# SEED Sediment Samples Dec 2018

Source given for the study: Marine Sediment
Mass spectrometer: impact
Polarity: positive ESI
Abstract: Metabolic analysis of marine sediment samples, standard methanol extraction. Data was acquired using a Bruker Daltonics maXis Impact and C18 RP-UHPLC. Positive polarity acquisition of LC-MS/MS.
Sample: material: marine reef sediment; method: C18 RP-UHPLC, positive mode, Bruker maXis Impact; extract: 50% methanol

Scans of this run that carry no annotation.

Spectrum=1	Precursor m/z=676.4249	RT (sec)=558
# mass	Rel. Int. [%]
90.976	2.6
158.961	5.8
200.949	62.8
216.919	4.3
226.948	2.9
227.199	3.8
268.934	3.6
336.920	14.9
404.911	3.9
656.069	2.6
656.413	3.3
674.744	6.3
676.425	100.0

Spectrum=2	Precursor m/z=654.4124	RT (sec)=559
# mass	Rel. Int. [%]
90.978	0.6
158.966	0.9
174.955	0.7
184.890	0.8
200.950	2.1
216.919	1.1
226.870	0.6
226.946	1.6
227.197	3.1
242.847	0.7
244.842	0.5
252.868	0.5
280.890	0.5
320.858	1.0
346.786	0.7
630.726	0.6
631.720	0.6
654.413	100.0

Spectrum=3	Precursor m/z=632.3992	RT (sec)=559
# mass	Rel. Int. [%]
158.962	0.9
226.948	1.3
227.196	2.1
612.052	0.5
632.400	100.0

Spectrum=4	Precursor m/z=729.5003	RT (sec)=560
# mass	Rel. Int. [%]
158.963	1.6
200.952	1.5
216.922	1.3
226.949	3.4
252.870	3.8
264.921	1.3
320.858	3.0
346.784	1.5
388.840	1.4
632.411	2.5
632.901	2.4
660.406	1.4
685.420	1.5
698.435	4.6
698.941	2.5
727.455	3.3
727.964	2.0
729.501	100.0

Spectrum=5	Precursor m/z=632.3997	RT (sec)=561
# mass	Rel. Int. [%]
90.976	0.7
158.962	1.3
226.874	0.8
226.947	3.5
227.196	2.1
228.203	0.5
294.860	0.7
612.046	0.6
612.382	0.6
632.399	100.0

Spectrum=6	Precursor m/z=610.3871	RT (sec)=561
# mass	Rel. Int. [%]
200.948	3.1
227.197	2.1
228.199	0.6
610.387	100.0

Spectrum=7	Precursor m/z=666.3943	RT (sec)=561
# mass	Rel. Int. [%]
90.975	9.1
158.963	15.7
190.918	9.1
200.950	43.5
226.948	18.0
227.197	11.6
311.291	11.7
336.923	7.5
359.024	10.5
394.885	10.2
429.087	7.4
632.402	90.7
632.902	100.0
633.407	29.5
633.902	10.1
645.394	13.7
663.426	18.8
664.432	41.0

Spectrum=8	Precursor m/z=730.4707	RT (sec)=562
# mass	Rel. Int. [%]
90.975	6.6
158.962	24.8
200.946	25.0
216.921	6.9
226.946	31.9
252.871	13.0
320.857	30.6
336.920	10.2
388.842	27.1
456.826	9.0
610.386	32.2
610.883	17.2
686.435	9.9
698.946	7.8
727.449	10.3
727.899	8.5
727.964	16.5
730.468	100.0

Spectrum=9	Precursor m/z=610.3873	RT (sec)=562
# mass	Rel. Int. [%]
200.948	3.5
227.197	2.2
336.920	0.6
610.387	100.0

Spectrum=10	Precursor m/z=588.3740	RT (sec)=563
# mass	Rel. Int. [%]
227.197	1.8
228.200	0.5
568.015	0.5
568.354	0.5
588.374	100.0

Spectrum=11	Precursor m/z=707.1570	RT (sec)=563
# mass	Rel. Int. [%]
90.976	4.9
158.959	2.7
200.949	14.3
216.917	3.5
226.948	10.0
232.908	2.9
242.933	3.8
307.263	3.8
336.921	5.3
368.875	2.3
436.767	1.9
588.382	4.3
610.384	3.4
610.884	3.8
676.441	2.4
676.918	2.7
705.435	1.9
707.159	100.0

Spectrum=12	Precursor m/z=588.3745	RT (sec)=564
# mass	Rel. Int. [%]
227.196	1.6
588.374	100.0

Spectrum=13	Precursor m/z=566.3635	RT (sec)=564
# mass	Rel. Int. [%]
90.977	0.5
158.961	1.2
226.947	2.0
227.196	1.5
566.361	100.0

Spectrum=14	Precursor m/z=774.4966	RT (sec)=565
# mass	Rel. Int. [%]
90.974	2.4
158.961	8.0
174.949	2.8
200.949	9.2
226.947	18.4
294.935	2.2
310.922	2.3
336.922	2.3
368.881	2.4
430.828	2.7
430.904	3.1
566.362	2.3
566.872	2.9
625.374	8.2
625.872	5.7
626.383	3.2
771.495	3.1
774.496	100.0

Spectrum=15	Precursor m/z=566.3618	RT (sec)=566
# mass	Rel. Int. [%]
226.947	0.7
227.197	0.8
566.361	100.0

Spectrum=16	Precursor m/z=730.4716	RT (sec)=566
# mass	Rel. Int. [%]
90.975	1.3
158.959	1.3
200.949	2.0
216.919	1.1
226.947	4.4
252.873	3.2
320.860	3.5
388.848	2.1
456.831	1.3
566.357	2.4
566.864	1.5
581.346	20.7
581.852	12.7
582.346	4.3
582.855	1.7
664.428	1.2
727.482	1.3
730.471	100.0

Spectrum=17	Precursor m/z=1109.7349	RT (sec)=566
# mass	Rel. Int. [%]
158.959	1.4
200.948	1.1
216.917	0.7
226.947	5.5
227.197	1.5
228.196	0.8
362.920	0.5
430.903	0.8
1109.734	100.0

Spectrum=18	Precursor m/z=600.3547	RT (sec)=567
# mass	Rel. Int. [%]
90.975	5.6
158.961	6.3
200.949	33.6
216.918	5.9
226.950	13.0
566.363	100.0
566.866	60.6
567.365	15.7
567.863	4.8
597.421	57.1
598.427	23.0

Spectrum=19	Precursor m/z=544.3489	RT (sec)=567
# mass	Rel. Int. [%]
200.948	0.5
544.348	100.0

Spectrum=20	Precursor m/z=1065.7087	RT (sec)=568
# mass	Rel. Int. [%]
226.946	0.6
227.197	0.7
1065.708	100.0

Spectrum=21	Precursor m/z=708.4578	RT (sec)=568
# mass	Rel. Int. [%]
90.975	2.8
158.960	3.0
174.951	4.9
200.948	19.8
216.919	4.7
226.948	10.9
300.895	2.4
310.826	2.3
310.923	4.5
336.922	4.6
368.882	2.8
497.337	2.1
544.343	5.8
544.839	2.4
559.337	12.5
559.836	6.3
560.348	3.4
708.458	100.0

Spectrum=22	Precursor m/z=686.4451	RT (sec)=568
# mass	Rel. Int. [%]
90.975	1.1
158.959	1.0
200.949	1.2
216.922	2.5
226.951	3.0
280.891	0.8
307.257	1.2
321.236	1.5
414.772	1.0
537.322	19.7
537.826	15.0
538.324	6.3
538.833	1.0
539.337	1.3
544.342	0.9
663.736	0.9
686.445	100.0

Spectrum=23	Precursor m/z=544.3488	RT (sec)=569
# mass	Rel. Int. [%]
90.976	1.1
158.961	1.0
184.888	0.9
200.950	2.9
216.918	0.9
226.874	0.7
226.954	0.6
227.196	1.0
252.871	2.2
294.859	0.8
542.349	0.6
544.348	100.0

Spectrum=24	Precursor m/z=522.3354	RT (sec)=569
# mass	Rel. Int. [%]
184.884	0.9
227.197	0.6
252.870	0.7
522.335	100.0

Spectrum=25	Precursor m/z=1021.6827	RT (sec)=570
# mass	Rel. Int. [%]
1021.683	100.0

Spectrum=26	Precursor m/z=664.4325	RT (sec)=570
# mass	Rel. Int. [%]
90.975	7.0
158.960	11.9
184.885	5.8
190.918	4.0
200.948	17.9
226.947	15.8
252.873	2.5
311.291	2.3
321.228	3.6
326.894	3.6
414.769	3.0
495.252	3.0
497.339	2.3
515.308	15.9
515.812	7.7
516.316	4.7
664.432	100.0

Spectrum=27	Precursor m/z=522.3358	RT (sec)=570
# mass	Rel. Int. [%]
80.946	0.5
90.974	0.9
182.890	0.9
184.886	4.4
200.950	0.5
216.918	0.9
218.919	0.8
227.197	2.1
228.203	0.6
252.871	3.1
522.335	100.0

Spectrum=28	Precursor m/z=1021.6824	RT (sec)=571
# mass	Rel. Int. [%]
226.948	0.7
1021.683	100.0

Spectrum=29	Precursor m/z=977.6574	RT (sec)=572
# mass	Rel. Int. [%]
977.657	100.0

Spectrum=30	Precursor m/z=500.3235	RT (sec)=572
# mass	Rel. Int. [%]
90.976	20.7
91.977	1.8
158.961	33.7
159.968	2.9
184.885	18.0
226.947	29.5
250.877	3.5
252.874	9.8
320.860	2.3
500.323	100.0

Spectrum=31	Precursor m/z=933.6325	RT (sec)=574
# mass	Rel. Int. [%]
933.633	100.0

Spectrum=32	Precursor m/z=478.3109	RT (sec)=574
# mass	Rel. Int. [%]
90.976	21.9
140.067	11.2
184.885	23.5
216.917	26.0
226.952	13.2
478.308	100.0

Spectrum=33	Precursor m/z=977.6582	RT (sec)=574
# mass	Rel. Int. [%]
158.961	7.5
200.949	6.9
216.925	2.5
226.947	27.1
227.956	2.1
336.924	6.2
362.920	9.7
368.880	2.7
378.909	3.3
430.909	6.7
446.801	3.0
572.839	2.4
702.839	2.3
708.798	2.8
933.638	5.2
934.645	3.6
975.650	4.2
977.658	100.0

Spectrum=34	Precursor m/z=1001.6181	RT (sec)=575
# mass	Rel. Int. [%]
226.948	8.3
933.632	100.0
934.638	52.3
935.641	15.7
936.642	4.9
997.699	4.6
998.704	5.8

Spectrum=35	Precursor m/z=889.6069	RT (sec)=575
# mass	Rel. Int. [%]
889.607	100.0

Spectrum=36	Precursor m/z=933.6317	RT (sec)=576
# mass	Rel. Int. [%]
158.961	0.7
226.947	1.2
227.196	0.7
889.611	0.5
933.632	100.0

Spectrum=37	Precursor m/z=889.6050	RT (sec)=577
# mass	Rel. Int. [%]
889.606	100.0

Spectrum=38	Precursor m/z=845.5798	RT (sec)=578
# mass	Rel. Int. [%]
845.580	100.0

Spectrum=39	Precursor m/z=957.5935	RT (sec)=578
# mass	Rel. Int. [%]
158.960	13.0
200.946	14.1
216.917	14.3
226.947	47.7
310.923	8.8
336.920	13.2
352.894	9.0
378.905	14.0
446.893	9.0
845.580	15.1
846.588	8.1
889.605	100.0
890.613	47.8
891.610	18.8
953.675	28.4
954.673	26.5
955.671	10.8
957.593	8.5

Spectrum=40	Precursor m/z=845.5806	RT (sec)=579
# mass	Rel. Int. [%]
845.581	100.0
845.971	0.8

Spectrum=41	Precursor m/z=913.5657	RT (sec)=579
# mass	Rel. Int. [%]
226.945	4.0
845.580	100.0
846.585	51.3
847.588	14.9

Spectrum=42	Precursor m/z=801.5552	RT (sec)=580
# mass	Rel. Int. [%]
801.556	100.0

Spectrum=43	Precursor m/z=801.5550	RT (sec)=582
# mass	Rel. Int. [%]
801.555	100.0

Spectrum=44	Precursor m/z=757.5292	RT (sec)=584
# mass	Rel. Int. [%]
757.529	100.0
757.897	0.7

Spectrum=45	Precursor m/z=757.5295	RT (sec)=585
# mass	Rel. Int. [%]
226.947	0.7
757.530	100.0

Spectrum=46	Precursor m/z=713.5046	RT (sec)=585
# mass	Rel. Int. [%]
713.504	100.0

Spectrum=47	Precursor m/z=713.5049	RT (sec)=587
# mass	Rel. Int. [%]
713.505	100.0

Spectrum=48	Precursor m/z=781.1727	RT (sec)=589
# mass	Rel. Int. [%]
158.962	3.9
174.949	1.4
200.944	2.4
216.920	4.4
226.949	6.1
242.933	0.8
252.867	1.5
310.922	3.1
370.875	0.8
378.903	1.9
404.904	1.2
420.879	1.2
446.896	0.9
587.534	0.8
713.503	0.9
781.174	100.0

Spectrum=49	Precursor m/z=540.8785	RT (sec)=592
# mass	Rel. Int. [%]
64.978	5.1
102.088	5.1
158.963	4.6
200.948	100.0
226.872	7.4
226.947	4.6
256.260	71.9
257.262	12.0
274.272	4.1
283.258	27.2
284.292	24.6
285.292	6.0
311.289	51.9
312.292	9.6

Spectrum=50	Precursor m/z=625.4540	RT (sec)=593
# mass	Rel. Int. [%]
226.947	0.8
477.984	1.0
539.998	2.4
558.009	0.8
622.017	18.1
623.021	3.9
625.454	100.0

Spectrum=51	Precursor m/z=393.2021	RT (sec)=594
# mass	Rel. Int. [%]
90.975	6.4
158.961	12.9
226.945	4.5
391.190	4.6
393.205	100.0

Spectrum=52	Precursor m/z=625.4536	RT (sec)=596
# mass	Rel. Int. [%]
226.946	6.3
477.980	5.2
539.994	15.0
622.017	100.0
623.020	23.8
625.450	4.4

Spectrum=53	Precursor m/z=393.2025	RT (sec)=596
# mass	Rel. Int. [%]
90.976	12.2
158.962	7.3
391.205	4.6
393.202	100.0

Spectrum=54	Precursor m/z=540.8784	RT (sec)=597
# mass	Rel. Int. [%]
64.978	7.9
158.960	5.3
200.948	100.0
226.946	5.2
256.258	49.3
257.262	5.0
274.269	10.1
283.259	24.5
284.290	15.6
285.292	4.8
311.288	35.6
312.289	8.5

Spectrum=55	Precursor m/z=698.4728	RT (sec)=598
# mass	Rel. Int. [%]
90.976	6.8
158.961	20.3
200.948	12.3
218.914	6.9
226.947	100.0
362.917	20.4
430.838	4.1
698.476	45.4

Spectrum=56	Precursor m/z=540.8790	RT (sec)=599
# mass	Rel. Int. [%]
158.961	10.5
200.948	100.0
226.945	5.1
256.259	41.0
257.260	6.0
282.275	4.5
283.259	17.4
284.291	13.7
311.288	26.6
312.294	5.9
336.920	10.5

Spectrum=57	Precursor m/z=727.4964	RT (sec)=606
# mass	Rel. Int. [%]
90.977	4.6
158.961	19.4
200.948	10.7
216.919	24.5
218.916	9.2
226.948	49.5
252.875	7.1
253.874	3.7
320.858	16.4
352.894	8.6
354.885	5.3
388.844	5.4
420.896	4.6
685.421	15.1
686.422	8.1
727.491	100.0

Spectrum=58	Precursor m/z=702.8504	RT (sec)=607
# mass	Rel. Int. [%]
158.962	28.0
200.945	7.8
226.947	100.0
227.952	5.7
294.932	4.9
362.920	13.1
430.907	4.5

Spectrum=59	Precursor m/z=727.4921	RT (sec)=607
# mass	Rel. Int. [%]
90.975	9.8
119.080	5.3
158.961	20.6
200.948	10.8
216.918	25.1
218.919	6.1
226.948	51.2
252.869	12.6
320.858	10.3
336.917	4.2
352.891	7.9
354.889	4.2
388.845	5.2
456.833	12.1
478.854	3.5
524.826	3.6
685.422	13.4
727.493	100.0

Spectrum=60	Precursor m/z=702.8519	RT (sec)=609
# mass	Rel. Int. [%]
90.976	5.8
158.961	18.7
200.947	8.6
226.947	100.0
227.952	4.1
294.935	6.6
362.922	9.0
430.903	5.1

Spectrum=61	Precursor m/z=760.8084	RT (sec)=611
# mass	Rel. Int. [%]
90.975	6.6
158.961	26.1
200.947	12.7
216.918	39.4
218.915	15.7
226.947	100.0
352.892	17.2
354.886	4.5
362.919	10.4
420.873	12.5
422.872	4.0
430.902	5.7
757.525	6.1
758.537	4.7

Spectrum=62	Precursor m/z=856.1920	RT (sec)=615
# mass	Rel. Int. [%]
158.960	18.2
174.955	4.2
200.951	15.5
216.918	13.1
226.947	59.0
242.936	7.8
310.922	25.9
336.920	8.9
352.892	4.4
362.921	7.3
378.907	26.8
420.877	12.6
430.906	6.7
446.890	16.7
514.879	11.5
582.862	8.6
853.566	4.6
856.190	100.0

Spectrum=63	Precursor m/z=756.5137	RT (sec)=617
# mass	Rel. Int. [%]
90.974	4.8
158.961	16.7
200.949	15.7
216.918	51.0
218.915	9.6
226.947	100.0
284.904	4.2
294.933	8.6
352.893	19.2
362.922	4.3
420.878	16.0
430.901	4.5
712.378	4.1
756.512	68.8

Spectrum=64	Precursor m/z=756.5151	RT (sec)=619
# mass	Rel. Int. [%]
90.977	13.6
158.960	22.5
200.948	23.1
216.918	59.0
218.916	20.7
226.948	100.0
227.950	4.3
284.906	4.8
294.931	7.8
310.919	4.4
336.920	9.4
352.891	22.8
354.894	4.1
362.921	7.2
420.877	27.1
430.900	7.7
488.862	6.3
756.511	56.4

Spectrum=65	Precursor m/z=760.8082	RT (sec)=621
# mass	Rel. Int. [%]
90.976	5.9
158.961	20.6
200.948	7.6
216.920	43.2
218.916	13.8
226.947	100.0
227.951	4.6
294.934	8.3
352.891	19.2
354.889	9.5
362.920	11.4
420.877	11.4
422.874	5.2
757.529	4.6

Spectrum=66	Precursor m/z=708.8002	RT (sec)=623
# mass	Rel. Int. [%]
64.977	5.5
90.975	8.6
158.960	18.8
162.995	5.6
174.951	7.0
200.949	100.0
216.918	8.0
218.918	5.5
226.947	39.3
242.940	6.8
310.920	12.9
320.850	4.9
336.922	25.2
362.925	4.7
368.886	5.4
404.906	10.5
446.892	4.7
707.152	10.8

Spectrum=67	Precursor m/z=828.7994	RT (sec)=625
# mass	Rel. Int. [%]
158.961	16.2
200.951	7.8
216.919	36.4
218.915	18.2
226.947	100.0
227.954	4.0
294.934	7.1
336.926	5.2
352.892	25.9
354.894	6.5
362.920	21.4
420.878	29.8
422.876	8.2
430.905	11.0
488.862	8.3
556.853	10.7

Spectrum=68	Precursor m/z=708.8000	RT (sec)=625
# mass	Rel. Int. [%]
158.960	24.2
174.951	10.6
200.949	100.0
216.923	15.8
226.946	37.6
232.905	5.8
252.877	5.8
300.893	7.7
320.860	5.2
336.923	36.0
368.882	12.4
404.909	7.4
705.805	9.1
706.463	6.7
707.153	17.0

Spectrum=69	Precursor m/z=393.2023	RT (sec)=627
# mass	Rel. Int. [%]
90.975	7.6
158.962	10.5
226.946	3.5
391.192	3.3
393.202	100.0

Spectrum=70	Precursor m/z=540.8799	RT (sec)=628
# mass	Rel. Int. [%]
64.978	4.2
90.973	5.8
200.948	100.0
226.947	8.6
256.257	11.5
283.259	6.2
284.291	5.7
311.291	15.7
336.921	6.0

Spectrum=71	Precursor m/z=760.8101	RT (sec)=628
# mass	Rel. Int. [%]
90.976	5.7
158.961	22.6
200.947	8.7
216.919	46.5
218.916	16.4
226.948	100.0
294.931	4.8
336.918	4.5
352.890	25.6
354.890	9.8
362.923	11.4
420.883	10.5
430.906	7.5

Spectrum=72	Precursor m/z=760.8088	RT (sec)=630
# mass	Rel. Int. [%]
90.976	8.0
158.961	18.1
200.950	7.0
216.919	44.6
218.915	16.7
226.948	100.0
284.907	5.3
352.893	22.0
354.891	7.9
362.919	11.2
420.876	14.7
422.874	4.1
430.909	4.7
488.869	5.5

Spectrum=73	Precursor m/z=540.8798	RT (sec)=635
# mass	Rel. Int. [%]
64.978	7.0
158.960	5.1
200.949	100.0
201.953	4.1
226.945	4.5
256.259	14.0
257.262	5.8
282.276	4.8
283.264	7.2
311.292	8.2

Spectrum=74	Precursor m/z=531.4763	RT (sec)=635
# mass	Rel. Int. [%]
90.975	21.9
132.986	3.2
158.962	32.1
190.919	6.8
192.915	2.9
200.949	27.2
216.919	2.0
218.917	2.0
226.947	14.9
326.897	2.4
529.352	2.4
531.478	100.0
